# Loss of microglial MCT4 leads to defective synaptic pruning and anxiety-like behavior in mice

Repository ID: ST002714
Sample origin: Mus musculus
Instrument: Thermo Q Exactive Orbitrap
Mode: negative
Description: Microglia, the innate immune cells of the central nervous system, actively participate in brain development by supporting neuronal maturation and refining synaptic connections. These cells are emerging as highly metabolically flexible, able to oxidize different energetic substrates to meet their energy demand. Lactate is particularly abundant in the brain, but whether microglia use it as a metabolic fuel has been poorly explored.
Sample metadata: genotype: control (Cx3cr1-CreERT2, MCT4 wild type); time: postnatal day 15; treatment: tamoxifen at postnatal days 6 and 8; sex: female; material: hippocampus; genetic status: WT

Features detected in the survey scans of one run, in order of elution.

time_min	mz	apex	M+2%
0.78	624.873	4.3e4	-
0.78	374.968	4.2e4	-
0.78	568.964	3.9e4	-
0.78	526.897	3.8e4	-
0.78	470.987	3.6e4	-
0.78	472.945	3.6e4	-
0.78	542.870	3.4e4	-
0.78	722.849	3.4e4	-
0.78	85.039	3.4e4	-
0.78	622.915	3.3e4	-
0.78	736.866	3.1e4	-
0.78	666.941	2.9e4	-
0.78	323.958	2.7e4	-
0.78	804.853	2.6e4	-
0.78	706.875	2.6e4	-
0.78	127.995	2.4e4	-
0.78	113.992	2.4e4	-
0.78	446.909	2.3e4	-
0.78	708.834	2.1e4	-
0.78	690.901	2.0e4	-
0.78	542.928	1.8e4	-
0.78	380.919	1.8e4	-
0.78	212.090	1.6e4	-
0.78	540.969	1.6e4	-
0.78	612.854	1.6e4	-
0.78	704.919	1.5e4	-
0.78	567.006	1.4e4	-
0.78	82.002	1.3e4	-
0.78	460.907	1.3e4	-
0.78	358.995	1.2e4	-
0.78	460.964	1.2e4	-
0.78	396.983	1.2e4	-
0.79	474.940	9.6e4	32
0.79	584.938	6.6e4	-
0.79	638.889	4.9e4	-
0.79	582.980	4.8e4	-
0.79	488.920	4.4e4	-
0.79	682.914	3.6e4	-
0.79	572.917	2.9e4	-
0.79	570.923	2.8e4	-
0.79	556.943	2.6e4	-
0.79	720.892	2.6e4	-
0.79	794.907	2.1e4	-
0.79	642.847	1.7e4	-
0.79	834.843	1.7e4	-
0.79	768.813	1.6e4	-
0.79	171.026	1.5e4	-
0.79	664.983	1.2e4	-
0.80	100.998	8.6e4	-
0.80	600.912	7.4e4	-
0.80	696.931	4.2e4	-
0.80	680.957	3.3e4	-
0.80	714.862	2.3e4	-
0.80	602.911	2.3e4	-
0.80	818.868	1.7e4	-
0.80	796.867	1.5e4	-
0.80	558.882	1.4e4	-
0.80	586.936	1.4e4	-
0.80	700.889	1.4e4	-
0.80	918.802	1.2e4	-
0.80	488.959	1.2e4	-
0.80	640.888	1.1e4	-
0.80	490.914	8.0e4	-
0.80	406.916	6.9e4	-
0.80	630.902	6.8e4	41
0.80	616.886	6.4e4	-
0.80	548.899	6.4e4	-
0.80	324.953	5.0e4	-
0.80	534.883	4.8e4	-
0.80	712.905	4.6e4	-
0.80	476.898	4.4e4	-
0.80	210.962	4.4e4	-
0.80	654.862	4.2e4	-
0.80	698.889	3.9e4	-
0.80	640.846	3.9e4	-
0.80	504.893	3.8e4	-
0.80	586.897	3.6e4	-
0.80	752.839	3.2e4	-
0.80	728.879	2.7e4	-
0.80	127.005	2.7e4	-
0.80	226.936	2.5e4	-
0.80	646.875	2.4e4	-
0.80	684.873	2.4e4	-
0.80	738.821	2.3e4	-
0.80	242.950	2.1e4	-
0.80	492.912	2.0e4	-
0.80	820.825	2.0e4	-
0.80	780.891	2.0e4	-
0.80	668.900	1.9e4	-
0.80	520.869	1.7e4	-
0.80	618.885	1.7e4	-
0.80	452.901	1.7e4	-
0.80	558.903	1.7e4	-
0.80	129.966	1.7e4	-
0.80	574.857	1.4e4	-
0.80	714.903	1.4e4	-
0.80	271.081	1.4e4	-
0.80	656.863	1.3e4	-
0.80	658.820	1.1e4	-
0.80	326.911	1.1e4	-
0.80	632.880	1.1e4	-
0.80	97.976	1.1e4	-
0.80	520.888	1.0e4	-
0.81	408.911	7.7e4	-
0.81	141.022	6.9e4	-
0.81	212.956	5.5e4	-
0.81	324.913	4.9e4	-
0.81	572.859	4.2e4	-
0.81	422.891	3.7e4	-
0.81	474.883	3.6e4	-
0.81	670.836	3.6e4	-
0.81	588.893	3.0e4	-
0.81	506.889	2.8e4	-
0.81	602.871	2.7e4	-
0.81	656.820	2.6e4	-
0.81	312.932	2.1e4	-
0.81	478.896	1.8e4	-
0.81	536.882	1.7e4	-
0.81	354.925	1.7e4	-
0.81	724.807	1.6e4	-
0.81	672.837	1.4e4	-
0.81	618.864	1.3e4	-
0.81	574.877	1.3e4	-
0.81	278.950	1.2e4	-
0.81	214.955	1.1e4	-
0.81	490.877	1.1e4	-
0.81	536.861	9.2e3	-
0.82	310.934	8.9e4	-
0.82	410.909	2.2e4	-
0.82	492.873	1.7e4	-
0.82	394.895	4.6e4	-
0.82	392.880	3.5e4	-
0.82	558.845	2.5e4	-
0.82	256.947	2.1e4	-
0.82	490.857	1.8e4	-
0.82	296.901	1.8e4	-
0.83	294.903	8.8e4	-
0.83	362.890	7.6e4	-
0.83	296.918	5.8e4	-
0.83	364.906	3.8e4	-
0.83	378.864	3.3e4	-
0.83	460.867	3.2e4	-
0.83	320.880	3.1e4	-
0.83	160.967	2.6e4	-
0.83	446.852	2.4e4	-
0.83	380.880	2.2e4	-
0.83	314.980	2.2e4	-
0.83	334.895	2.1e4	-
0.83	462.883	2.0e4	-
0.83	544.828	1.7e4	-
0.83	430.878	1.7e4	-
0.83	476.841	1.6e4	-
0.83	294.924	1.5e4	-
0.83	242.931	1.4e4	-
0.83	298.917	1.4e4	-
0.83	350.871	1.4e4	-
0.83	380.862	1.2e4	-
0.83	300.889	1.1e4	-
0.83	278.043	9.3e3	-
0.83	241.091	6.8e3	-
0.84	280.887	8.2e4	-
0.84	266.872	6.0e4	-
0.84	248.939	5.6e4	-
0.84	348.875	4.7e4	-
0.84	236.918	4.4e4	-
0.84	198.941	3.7e4	-
0.84	266.929	3.2e4	-
0.84	364.849	3.0e4	-
0.84	332.901	2.8e4	-
0.84	282.903	2.6e4	-
0.84	220.944	2.6e4	-
0.84	228.064	2.3e4	-
0.84	282.886	2.2e4	-
0.84	102.961	2.1e4	-
0.84	304.906	2.1e4	-
0.84	252.892	2.0e4	-
0.84	146.951	1.9e4	-
0.84	318.864	1.9e4	-
0.84	266.911	1.6e4	-
0.84	350.833	1.6e4	-
0.84	250.955	1.6e4	-
0.84	350.890	1.6e4	-
0.84	322.838	1.6e4	-
0.84	296.882	1.4e4	-
0.84	404.841	1.3e4	-
0.84	310.898	1.2e4	-
0.84	336.854	1.2e4	-
0.84	257.065	9.7e3	-
0.84	290.934	7.8e3	-
0.85	250.897	8.8e4	-
0.85	222.902	7.3e4	-
0.85	238.876	4.5e4	-
0.85	234.923	4.4e4	-
0.85	196.925	4.3e4	-
0.85	182.909	4.2e4	-
0.85	304.848	3.8e4	-
0.85	166.935	3.5e4	-
0.85	180.951	3.5e4	-
0.85	168.951	3.2e4	-
0.85	306.864	3.1e4	-
0.85	214.048	2.4e4	-
0.85	334.859	2.3e4	-
0.85	288.875	2.3e4	-
0.85	184.925	2.1e4	-
0.85	290.890	2.0e4	-
0.85	282.866	1.9e4	-
0.85	198.074	1.6e4	-
0.85	318.885	1.5e4	-
0.85	252.913	1.4e4	-
0.85	266.892	1.4e4	-
0.85	268.870	1.4e4	-
0.85	388.810	1.4e4	-
0.85	372.835	1.2e4	-
0.85	152.977	1.2e4	-
0.85	237.988	9.8e3	-
0.85	139.974	9.8e3	-
0.85	118.050	9.1e3	-
0.85	267.963	8.2e3	-
0.85	187.119	8.1e3	-
0.85	276.919	7.8e3	-
0.86	192.957	6.8e4	-
0.86	178.941	6.0e4	-
0.86	176.983	5.3e4	-
0.86	206.928	4.4e4	-
0.86	276.853	3.0e4	-
0.86	180.930	2.5e4	-
0.86	270.003	2.4e4	-
0.86	216.897	2.3e4	-
0.86	320.822	2.2e4	-
0.86	230.913	2.2e4	-
0.86	222.885	1.7e4	-
0.86	214.939	1.7e4	-
0.86	300.964	1.5e4	-
0.86	302.890	1.4e4	-
0.86	270.849	1.4e4	-
0.86	336.817	1.4e4	-
0.86	232.902	1.2e4	-
0.86	198.961	1.2e4	-
0.86	216.928	1.1e4	-
0.86	358.799	1.1e4	-
0.86	292.827	1.1e4	-
0.86	190.954	1.0e4	-
0.86	211.060	8.2e3	-
0.86	334.838	7.6e3	-
0.86	340.899	7.4e3	-
0.86	240.875	6.8e3	-
0.86	218.886	6.5e3	-
0.86	175.043	5.7e3	-
0.87	100.984	6.3e4	-
0.87	178.933	3.5e4	-
0.87	204.912	3.3e4	-
0.87	198.904	3.1e4	-
0.87	72.968	3.1e4	-
0.87	260.880	2.9e4	-
0.87	238.859	2.4e4	-
0.87	123.979	2.2e4	-
0.87	188.902	2.0e4	-
0.87	320.843	1.4e4	-
0.87	118.956	1.3e4	-
0.87	254.874	1.2e4	-
0.87	258.954	1.2e4	-
0.87	272.969	1.1e4	-
0.87	342.825	1.1e4	-
0.87	223.973	1.1e4	-
0.87	168.017	1.1e4	-
0.87	154.914	9.7e3	-
0.87	271.998	9.3e3	-
0.87	216.918	9.2e3	-
0.87	168.042	8.8e3	-
0.87	190.891	8.7e3	-
0.87	255.987	8.5e3	-
0.87	207.998	8.3e3	-
0.87	298.901	7.9e3	-
0.87	162.959	7.8e3	-
0.87	286.948	7.6e3	-
0.87	326.851	7.4e3	-
0.87	256.938	7.0e3	-
0.87	169.985	6.9e3	-
0.87	282.915	6.8e3	-
0.87	189.007	6.4e3	-
0.87	194.955	5.9e3	-
0.87	239.967	5.1e3	-
0.87	243.062	5.7e4	-
0.87	150.946	3.3e4	-
0.87	184.001	2.7e4	-
0.87	182.930	2.7e4	-
0.87	194.936	2.5e4	-
0.87	164.956	2.0e4	-
0.87	200.923	1.9e4	-
0.87	222.134	1.8e4	-
0.87	172.928	1.7e4	-
0.87	134.924	1.7e4	-
0.87	138.940	1.6e4	-
0.87	142.997	1.4e4	-
0.87	259.022	1.3e4	-
0.87	147.048	1.1e4	-
0.87	242.922	1.1e4	-
0.87	118.950	1.0e4	-
0.87	153.066	9.2e3	-
0.87	244.905	9.1e3	-
0.87	244.938	9.0e3	-
0.87	208.118	7.8e3	-
0.87	256.863	7.8e3	-
0.87	310.910	7.7e3	-
0.87	298.888	7.1e3	-
0.87	134.915	6.5e3	-
0.87	147.029	5.8e3	-
0.87	90.934	5.6e3	-
0.88	162.967	5.6e4	-
0.88	133.013	3.5e4	-
0.88	232.892	1.6e4	-
0.88	254.863	1.5e4	-
0.88	200.911	1.1e4	-
0.88	214.927	1.1e4	-
0.88	167.042	8.9e3	-
0.88	174.917	8.0e3	-
0.88	242.079	7.5e3	-
0.88	296.873	6.8e3	-
0.88	347.059	6.7e3	-
0.88	272.837	5.8e3	-
0.88	94.982	4.8e3	-
0.89	194.876	8.3e3	-
0.90	270.935	6.0e3	-
0.90	206.904	4.4e3	-
0.91	210.913	1.3e4	-
0.91	228.906	7.0e3	-
0.91	236.887	6.6e3	-
0.91	152.935	6.3e3	-
0.92	238.888	1.3e4	-
0.92	256.919	5.3e3	-
0.92	213.185	3.8e3	-
0.93	290.944	1.2e4	-
0.93	180.939	4.9e3	-
0.93	118.925	2.6e4	-
0.93	172.916	2.0e4	-
0.93	156.004	4.6e3	-
0.94	223.118	4.7e3	-
0.95	305.029	3.2e4	-
0.95	289.055	2.4e4	-
0.95	365.050	1.9e4	-
0.95	351.035	1.9e4	-
0.95	335.061	1.6e4	-
0.95	226.996	1.5e4	-
0.95	187.108	1.0e4	-
0.95	136.961	9.6e3	-
0.95	268.070	8.6e3	-
0.95	354.061	7.7e3	-
0.95	144.110	4.5e3	-
0.96	323.028	1.1e4	-
0.96	99.990	7.9e3	-
0.97	227.067	2.1e4	-
0.97	282.084	1.4e4	-
0.97	196.894	6.9e3	-
0.97	229.011	5.8e3	-
0.97	256.919	5.2e3	-
0.97	338.067	5.1e3	-
0.97	169.086	4.4e3	-
0.98	129.029	1.4e4	-
0.98	161.893	1.4e4	-
0.98	256.995	1.0e4	-
0.98	88.986	9.3e3	-
0.98	356.103	8.8e3	-
0.98	178.984	7.2e3	-
0.98	229.998	5.9e3	-
0.98	114.935	4.4e3	-
0.98	116.931	4.2e3	-
0.98	214.905	3.9e3	-
0.99	242.979	1.5e4	-
0.99	139.050	1.4e4	-
0.99	342.087	9.2e3	-
0.99	120.019	7.7e3	-
0.99	131.045	7.2e3	-
0.99	347.039	2.9e4	-
0.99	134.035	2.2e4	-
0.99	98.034	1.8e4	-
0.99	107.035	1.1e4	-
0.99	155.045	1.1e4	-
0.99	254.959	1.0e4	-
0.99	196.900	9.0e3	-
0.99	141.029	8.9e3	-
0.99	241.059	6.5e3	-
0.99	136.990	5.4e3	-
1.00	154.946	2.4e4	-
1.00	120.055	2.2e4	-
1.00	148.050	2.0e4	-
1.00	195.905	1.9e4	-
1.00	164.894	1.5e4	-
1.00	132.055	1.4e4	-
1.00	158.892	1.4e4	-
1.00	98.970	1.2e4	-
1.00	212.910	1.2e4	-
1.00	119.024	1.1e4	-
1.00	171.005	7.1e3	-
1.00	150.030	6.9e3	-
1.00	135.049	5.9e3	-
1.00	108.044	4.0e3	-
1.01	172.957	8.4e4	-
1.01	122.035	4.7e4	-
1.01	156.894	2.2e4	-
1.01	137.034	1.7e4	-
